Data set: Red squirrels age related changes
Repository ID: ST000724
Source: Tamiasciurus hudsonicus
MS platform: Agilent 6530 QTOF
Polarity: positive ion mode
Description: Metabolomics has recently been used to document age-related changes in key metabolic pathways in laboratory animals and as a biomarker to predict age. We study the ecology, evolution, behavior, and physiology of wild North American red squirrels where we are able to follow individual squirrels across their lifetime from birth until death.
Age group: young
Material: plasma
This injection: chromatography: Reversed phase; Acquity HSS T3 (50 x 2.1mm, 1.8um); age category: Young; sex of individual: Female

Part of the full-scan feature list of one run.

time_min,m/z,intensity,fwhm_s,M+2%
22.21,530.318,5.0e3,3,-
22.21,325.240,4.3e3,4,-
22.21,776.438,2.9e3,8,-
22.21,353.686,2.6e3,3,-
22.21,454.299,2.5e3,3,-
22.21,744.431,2.4e3,4,-
22.21,734.419,2.4e3,8,-
22.21,750.428,2.4e3,4,-
22.21,458.345,2.2e3,3,-
22.21,693.462,2.2e3,4,-
22.21,704.417,2.2e3,6,-
22.21,508.337,9.7e3,5,15
22.21,361.233,7.1e3,3,-
22.21,410.259,6.9e3,4,-
22.21,352.253,4.1e3,3,-
22.21,736.439,2.7e3,4,-
22.21,438.292,2.6e3,3,-
22.21,408.755,2.1e3,3,-
22.21,754.437,2.1e3,9,-
22.21,906.553,2.1e3,5,-
22.22,393.234,7.9e3,3,-
22.22,91.039,7.7e3,3,-
22.22,420.146,2.1e3,6,-
22.22,481.321,2.1e3,4,-
22.23,259.226,8.7e3,3,-
22.23,618.377,6.5e3,3,21
22.23,128.987,3.3e3,7,-
22.23,149.091,2.9e3,3,-
22.23,337.245,2.8e3,2,-
22.23,295.213,2.5e3,4,-
22.23,409.254,2.3e3,4,-
22.23,732.436,2.2e3,3,-
22.24,341.217,8.4e3,3,-
22.24,319.229,4.8e3,6,-
22.24,842.516,3.2e3,13,-
22.24,547.369,3.1e3,6,-
22.25,305.245,8.1e3,7,-
22.25,546.373,8.0e3,4,-
22.25,331.228,7.5e3,4,-
22.25,385.159,7.5e3,2,-
22.25,487.277,5.0e3,3,-
22.25,367.164,3.9e3,4,-
22.25,350.301,3.4e3,5,-
22.25,336.239,3.0e3,3,-
22.25,293.237,2.6e3,4,-
22.25,385.283,2.2e3,4,-
22.25,330.265,2.2e3,3,-
22.26,455.252,8.9e3,2,-
22.26,347.256,3.4e3,5,-
22.26,369.350,3.3e3,7,-
22.26,461.315,2.9e3,2,-
22.26,74.097,2.1e3,6,-
22.26,387.252,8.1e3,3,-
22.26,624.387,6.9e3,4,-
22.26,590.426,4.9e3,4,-
22.26,671.574,4.9e3,5,-
22.26,806.549,3.7e3,3,-
22.26,287.223,3.7e3,3,-
22.26,672.572,3.6e3,4,-
22.26,185.989,2.6e3,9,-
22.26,253.215,2.3e3,3,-
22.26,291.231,2.1e3,5,-
22.26,879.740,2.1e3,5,-
22.27,790.555,6.0e3,5,-
22.27,634.450,4.2e3,3,-
22.27,344.679,3.9e3,2,-
22.27,658.372,3.3e3,3,-
22.27,185.108,2.6e3,28,-
22.27,680.415,2.4e3,9,-
22.27,724.418,2.2e3,3,-
22.28,683.433,1.1e4,4,-
22.28,597.362,5.3e3,4,-
22.28,706.421,3.3e3,11,-
22.28,722.486,3.1e3,4,-
22.28,185.111,2.7e3,7,-
22.28,397.243,2.6e3,3,-
22.29,727.459,7.9e3,4,-
22.29,576.283,6.2e3,6,46
22.29,716.408,4.5e3,11,-
22.29,664.387,4.2e3,4,-
22.29,832.550,2.2e3,6,-
22.29,571.340,2.1e3,4,-
22.30,666.398,1.2e4,4,-
22.30,104.107,7.2e3,6,-
22.30,521.335,6.3e3,5,-
22.30,688.383,5.6e3,4,-
22.30,586.309,5.4e3,5,-
22.30,479.231,3.6e3,3,-
22.30,816.547,3.3e3,4,-
22.30,416.773,3.2e3,3,-
22.30,840.506,2.8e3,3,-
22.31,275.634,1.1e4,4,-
22.31,526.301,1.0e4,4,-
22.31,771.478,8.6e3,4,-
22.31,298.146,8.3e3,4,-
22.31,534.295,6.5e3,4,-
22.31,296.147,5.5e3,4,-
22.31,523.800,5.4e3,3,-
22.31,770.964,5.0e3,3,-
22.31,599.438,4.8e3,2,-
22.31,694.422,4.4e3,11,-
22.31,572.328,4.3e3,3,-
22.31,815.518,3.8e3,4,-
22.31,324.664,3.7e3,3,-
22.31,269.644,3.6e3,5,-
22.31,275.135,3.4e3,4,-
22.31,295.645,2.9e3,4,-
22.31,770.456,2.9e3,3,-
22.31,819.992,2.4e3,2,-
22.31,280.169,2.3e3,3,-
22.31,796.968,2.2e3,3,-
22.31,771.964,1.1e4,3,-
22.31,277.633,9.9e3,4,-
22.31,478.327,5.1e3,7,-
22.31,860.543,3.0e3,12,-
22.31,859.543,2.9e3,3,-
22.31,535.797,2.7e3,3,-
22.31,259.659,2.3e3,2,-
22.32,567.284,9.6e3,3,-
22.32,775.984,5.4e3,3,-
22.32,778.992,3.7e3,2,-
22.32,562.325,2.5e3,2,-
22.32,588.241,2.5e3,5,-
22.32,903.563,2.1e3,2,-
22.33,528.822,5.3e3,3,-
22.33,537.307,4.4e3,3,-
22.33,476.278,4.0e3,3,-
22.33,540.318,3.6e3,3,-
22.33,536.297,3.4e3,3,-
22.33,538.306,3.1e3,3,-
22.33,417.756,3.1e3,2,-
22.33,255.230,2.7e3,5,-
22.33,494.297,2.3e3,3,-
22.33,598.354,2.1e3,5,-
22.33,441.272,2.1e3,4,-
22.34,280.656,1.3e4,3,-
22.34,655.336,7.5e3,3,-
22.34,622.373,5.8e3,8,-
22.34,582.364,4.8e3,4,-
22.34,277.213,4.1e3,5,-
22.34,529.316,3.9e3,4,-
22.34,397.253,2.3e3,4,-
22.34,463.284,2.1e3,3,-
22.35,602.337,5.9e3,2,-
22.35,282.219,3.7e3,4,-
22.35,660.385,3.7e3,3,-
22.35,396.756,3.7e3,3,-
22.35,638.394,3.0e3,5,-
22.35,746.425,2.8e3,12,-
22.35,637.384,2.7e3,4,-
22.35,830.520,2.3e3,6,-
22.35,573.327,2.2e3,6,-
22.35,623.359,2.1e3,6,-
22.36,292.655,5.7e3,4,-
22.36,874.576,5.6e3,5,-
22.36,858.574,4.0e3,5,-
22.36,169.603,3.7e3,3,-
22.36,738.440,3.3e3,5,-
22.36,743.398,3.2e3,3,-
22.36,787.428,2.4e3,3,-
22.36,802.452,2.3e3,9,-
22.36,788.440,2.1e3,4,-
22.36,863.535,2.1e3,4,-
22.36,324.655,3.2e3,3,-
22.36,504.316,3.0e3,5,-
22.36,564.330,2.6e3,4,-
22.37,325.655,7.3e3,3,-
22.37,505.305,4.8e3,3,-
22.37,326.653,3.3e3,3,-
22.37,708.417,3.0e3,4,-
22.37,291.164,2.4e3,2,-
22.38,676.413,1.2e4,3,25
22.38,336.325,8.7e3,3,-
22.38,379.247,4.5e3,3,-
22.38,355.257,4.5e3,2,-
22.38,760.438,3.7e3,6,-
22.38,680.406,2.6e3,7,-
22.38,736.439,2.5e3,3,-
22.38,401.198,2.1e3,4,-
22.39,592.338,9.3e3,3,-
22.39,668.413,8.8e3,3,-
22.39,371.226,7.8e3,3,-
22.39,305.245,7.2e3,5,-
22.39,740.413,6.5e3,4,-
22.39,671.573,5.4e3,4,-
22.39,750.451,5.1e3,4,49
22.39,719.429,3.6e3,7,-
22.39,657.339,3.5e3,6,-
22.39,307.255,3.2e3,6,-
22.39,805.471,2.7e3,5,-
22.39,304.654,2.7e3,2,-
22.39,529.324,2.5e3,3,-
22.39,880.744,2.2e3,2,-
22.39,847.535,2.2e3,8,-
22.40,280.263,1.0e4,3,-
22.40,302.245,8.8e3,3,-
22.40,360.691,4.9e3,3,-
22.40,269.244,3.4e3,3,-
22.40,303.242,3.2e3,2,-
22.40,506.351,2.9e3,3,-
